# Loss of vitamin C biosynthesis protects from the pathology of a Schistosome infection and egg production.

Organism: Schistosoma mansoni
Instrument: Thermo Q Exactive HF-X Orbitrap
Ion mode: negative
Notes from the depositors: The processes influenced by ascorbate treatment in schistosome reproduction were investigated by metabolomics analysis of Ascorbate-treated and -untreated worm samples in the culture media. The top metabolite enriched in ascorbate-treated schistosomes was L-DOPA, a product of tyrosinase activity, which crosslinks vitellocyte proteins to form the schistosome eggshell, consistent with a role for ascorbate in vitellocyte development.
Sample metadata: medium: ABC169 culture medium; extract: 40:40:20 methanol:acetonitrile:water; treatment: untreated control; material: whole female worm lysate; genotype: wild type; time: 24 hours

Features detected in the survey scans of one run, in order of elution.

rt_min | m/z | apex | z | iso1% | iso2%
2.70 | 251.979 | 4.1e5 | - | - | -
2.70 | 243.124 | 2.9e5 | - | - | -
2.70 | 216.830 | 2.7e5 | - | - | -
2.70 | 787.597 | 1.9e5 | - | - | -
2.70 | 184.914 | 1.8e5 | - | - | -
2.70 | 140.939 | 1.8e5 | - | - | -
2.72 | 238.109 | 1.7e6 | - | - | -
2.72 | 211.061 | 9.3e5 | - | - | -
2.72 | 429.079 | 3.2e5 | - | - | -
2.74 | 121.041 | 2.8e6 | - | - | -
2.74 | 79.957 | 2.2e6 | - | - | -
2.74 | 159.103 | 2.2e6 | - | - | -
2.74 | 327.181 | 2.1e6 | 1 | 15 | -
2.74 | 117.034 | 2.1e6 | - | - | -
2.74 | 215.093 | 2.1e6 | - | - | -
2.74 | 141.092 | 1.9e6 | - | - | -
2.74 | 106.981 | 1.6e6 | - | - | -
2.74 | 151.040 | 1.6e6 | - | - | -
2.74 | 201.113 | 1.5e6 | - | - | -
2.74 | 169.087 | 1.5e6 | - | - | -
2.74 | 204.124 | 1.5e6 | - | - | -
2.74 | 95.025 | 1.4e6 | - | - | -
2.74 | 227.129 | 1.4e6 | - | - | -
2.74 | 154.087 | 1.4e6 | - | - | -
2.74 | 173.082 | 1.4e6 | - | - | -
2.74 | 196.011 | 1.3e6 | - | - | -
2.74 | 167.071 | 1.3e6 | - | - | -
2.74 | 265.148 | 1.3e6 | - | - | -
2.74 | 187.134 | 1.3e6 | - | - | -
2.74 | 96.960 | 1.2e6 | - | - | -
2.74 | 93.035 | 1.1e6 | - | - | -
2.74 | 74.007 | 1.1e6 | - | - | -
2.74 | 194.082 | 1.1e6 | - | - | -
2.74 | 332.174 | 1.0e6 | - | - | -
2.74 | 608.393 | 9.9e5 | - | - | -
2.74 | 218.049 | 9.3e5 | - | - | -
2.74 | 183.103 | 9.3e5 | - | - | -
2.74 | 153.092 | 8.4e5 | - | - | -
2.74 | 155.071 | 8.1e5 | - | - | -
2.74 | 199.134 | 7.9e5 | - | - | -
2.74 | 213.054 | 7.9e5 | - | - | -
2.74 | 201.150 | 7.6e5 | - | - | -
2.74 | 247.109 | 7.5e5 | - | - | -
2.74 | 213.113 | 7.4e5 | - | - | -
2.74 | 196.025 | 7.4e5 | - | - | -
2.74 | 343.140 | 7.2e5 | - | - | -
2.74 | 217.108 | 7.0e5 | - | - | -
2.74 | 240.161 | 7.0e5 | - | - | -
2.74 | 200.093 | 6.8e5 | - | - | -
2.74 | 225.396 | 6.7e5 | - | - | -
2.74 | 209.082 | 6.5e5 | - | - | -
2.74 | 186.077 | 6.2e5 | - | - | -
2.74 | 225.077 | 6.0e5 | - | - | -
2.74 | 189.113 | 5.9e5 | - | - | -
2.74 | 225.113 | 5.2e5 | - | - | -
2.74 | 191.056 | 5.2e5 | - | - | -
2.74 | 163.061 | 5.0e5 | - | - | -
2.74 | 197.049 | 4.9e5 | - | - | -
2.74 | 97.066 | 4.8e5 | - | - | -
2.74 | 257.140 | 4.6e5 | - | - | -
2.74 | 229.108 | 4.6e5 | - | - | -
2.74 | 211.098 | 3.7e5 | - | - | -
2.74 | 229.145 | 3.7e5 | - | - | -
2.74 | 610.410 | 3.4e5 | - | - | -
2.74 | 213.077 | 2.4e5 | - | - | -
2.76 | 277.156 | 2.9e6 | - | - | -
2.76 | 281.060 | 2.6e6 | 2 | 31 | -
2.76 | 262.096 | 2.5e6 | 2 | 26 | -
2.76 | 241.072 | 2.5e6 | - | - | -
2.76 | 249.078 | 2.5e6 | 2 | 30 | -
2.76 | 153.056 | 2.1e6 | - | - | -
2.76 | 243.171 | 1.9e6 | - | - | -
2.76 | 580.362 | 1.9e6 | 1 | 30 | -
2.76 | 151.076 | 1.8e6 | - | - | -
2.76 | 159.066 | 1.6e6 | - | - | -
2.76 | 179.035 | 1.4e6 | - | - | -
2.76 | 181.992 | 1.4e6 | - | - | -
2.76 | 498.289 | 1.3e6 | - | - | -
2.76 | 203.093 | 1.1e6 | - | - | -
2.76 | 172.061 | 1.1e6 | - | - | -
2.76 | 140.951 | 1.0e6 | - | - | -
2.76 | 366.080 | 9.5e5 | - | - | -
2.76 | 164.035 | 8.3e5 | - | - | -
2.76 | 299.114 | 6.8e5 | - | - | -
2.76 | 197.082 | 6.7e5 | - | - | -
2.76 | 269.104 | 6.5e5 | - | - | -
2.76 | 279.081 | 6.4e5 | - | - | -
2.76 | 122.025 | 5.7e5 | - | - | -
2.76 | 558.333 | 5.5e5 | - | - | -
2.76 | 157.050 | 5.5e5 | - | - | -
2.76 | 125.061 | 5.3e5 | - | - | -
2.76 | 606.378 | 5.2e5 | - | - | -
2.76 | 227.093 | 5.2e5 | - | - | -
2.76 | 325.166 | 4.8e5 | - | - | -
2.76 | 201.077 | 4.7e5 | - | - | -
2.76 | 141.056 | 4.0e5 | - | - | -
2.76 | 602.346 | 3.7e5 | - | - | -
2.76 | 263.140 | 3.5e5 | - | - | -
2.76 | 247.072 | 3.1e5 | - | - | -
2.76 | 300.492 | 2.6e5 | - | - | -
2.76 | 151.051 | 2.4e5 | - | - | -
2.77 | 861.551 | 3.0e6 | - | - | -
2.77 | 181.051 | 2.9e6 | - | - | -
2.77 | 478.294 | 2.7e6 | 1 | 28 | -
2.77 | 386.146 | 2.6e6 | 1 | 18 | -
2.77 | 528.309 | 2.3e6 | 1 | 23 | -
2.77 | 857.520 | 2.2e6 | 1 | 50 | 27
2.77 | 630.378 | 2.0e6 | 1 | 36 | -
2.77 | 131.071 | 2.0e6 | - | - | -
2.77 | 107.050 | 1.9e6 | - | - | -
2.77 | 883.535 | 1.8e6 | - | - | -
2.77 | 658.409 | 1.7e6 | 1 | 32 | -
2.77 | 450.299 | 1.7e6 | - | - | -
2.77 | 504.309 | 1.6e6 | - | - | -
2.77 | 863.567 | 1.6e6 | 1 | 33 | -
2.77 | 307.112 | 1.6e6 | - | - | -
2.77 | 226.120 | 1.2e6 | - | - | -
2.77 | 159.030 | 9.9e5 | - | - | -
2.77 | 243.078 | 9.9e5 | - | - | -
2.77 | 422.268 | 9.8e5 | - | - | -
2.77 | 909.551 | 9.8e5 | - | - | -
2.77 | 497.167 | 8.7e5 | - | - | -
2.77 | 466.330 | 8.2e5 | - | - | -
2.77 | 409.236 | 8.2e5 | - | - | -
2.77 | 597.304 | 8.1e5 | - | - | -
2.77 | 500.278 | 8.0e5 | - | - | -
2.77 | 492.346 | 7.4e5 | - | - | -
2.77 | 145.051 | 6.5e5 | - | - | -
2.77 | 526.294 | 6.1e5 | - | - | -
2.77 | 226.018 | 6.0e5 | - | - | -
2.77 | 261.128 | 5.9e5 | - | - | -
2.77 | 460.283 | 5.8e5 | - | - | -
2.77 | 203.129 | 5.5e5 | - | - | -
2.77 | 184.002 | 5.2e5 | - | - | -
2.77 | 173.045 | 5.1e5 | - | - | -
2.77 | 408.252 | 5.1e5 | - | - | -
2.77 | 534.356 | 5.0e5 | - | - | -
2.77 | 147.066 | 4.6e5 | - | - | -
2.77 | 556.326 | 4.6e5 | - | - | -
2.77 | 437.268 | 4.6e5 | - | - | -
2.77 | 494.325 | 4.6e5 | - | - | -
2.77 | 532.340 | 4.3e5 | - | - | -
2.77 | 118.059 | 3.9e5 | - | - | -
2.77 | 163.040 | 3.6e5 | - | - | -
2.77 | 229.135 | 3.6e5 | - | - | -
2.77 | 141.019 | 2.1e5 | - | - | -
2.79 | 810.530 | 3.0e6 | 1 | 52 | -
2.79 | 836.546 | 2.1e6 | 1 | 61 | -
2.79 | 834.530 | 1.8e6 | 1 | 80 | -
2.79 | 619.289 | 1.1e6 | - | - | -
2.79 | 125.035 | 1.1e6 | - | - | -
2.79 | 625.336 | 7.8e5 | - | - | -
2.79 | 362.101 | 7.2e5 | - | - | -
2.79 | 187.109 | 6.5e5 | - | - | -
2.79 | 438.299 | 6.3e5 | - | - | -
2.79 | 206.082 | 5.8e5 | - | - | -
2.79 | 742.467 | 5.1e5 | - | - | -
2.79 | 199.038 | 3.9e5 | - | - | -
2.79 | 283.192 | 3.7e5 | - | - | -
2.79 | 821.553 | 3.7e5 | - | - | -
2.79 | 153.067 | 2.9e5 | - | - | -
2.79 | 236.093 | 2.2e5 | - | - | -
2.81 | 435.252 | 3.3e5 | - | - | -
2.81 | 823.569 | 3.0e5 | - | - | -
2.83 | 138.056 | 2.5e5 | - | - | -
2.85 | 241.083 | 8.0e5 | - | - | -
2.85 | 135.053 | 5.9e5 | - | - | -
2.85 | 135.037 | 4.6e5 | - | - | -
2.85 | 277.060 | 4.0e5 | - | - | -
2.85 | 260.104 | 3.0e5 | - | - | -
2.85 | 239.060 | 2.1e5 | - | - | -
2.85 | 168.981 | 1.9e5 | - | - | -
2.87 | 156.998 | 3.4e5 | - | - | -
2.87 | 132.038 | 2.1e5 | - | - | -
2.87 | 301.104 | 2.0e5 | - | - | -
2.91 | 179.092 | 5.1e5 | - | - | -
2.91 | 135.035 | 4.3e5 | - | - | -
2.91 | 135.056 | 3.8e5 | - | - | -
2.91 | 244.130 | 2.1e5 | - | - | -
2.91 | 108.022 | 1.4e5 | - | - | -
2.91 | 83.025 | 1.2e5 | - | - | -
2.93 | 76.970 | 2.0e6 | - | - | -
2.93 | 249.136 | 8.6e5 | - | - | -
2.93 | 96.977 | 5.7e5 | - | - | -
2.93 | 227.104 | 5.3e5 | - | - | -
2.93 | 119.071 | 4.3e5 | - | - | -
2.93 | 167.020 | 3.3e5 | - | - | -
2.93 | 351.221 | 3.0e5 | - | - | -
2.93 | 203.104 | 2.9e5 | - | - | -
2.93 | 111.009 | 2.7e5 | - | - | -
2.93 | 135.033 | 2.5e5 | - | - | -
2.93 | 299.026 | 2.4e5 | - | - | -
2.93 | 173.957 | 2.0e5 | - | - | -
2.93 | 167.054 | 1.6e5 | - | - | -
2.93 | 224.104 | 1.6e5 | - | - | -
2.93 | 236.096 | 1.6e5 | - | - | -
2.93 | 161.045 | 1.6e5 | - | - | -
2.93 | 112.040 | 1.5e5 | - | - | -
2.94 | 135.041 | 8.2e5 | - | - | -
2.94 | 95.980 | 7.6e5 | - | - | -
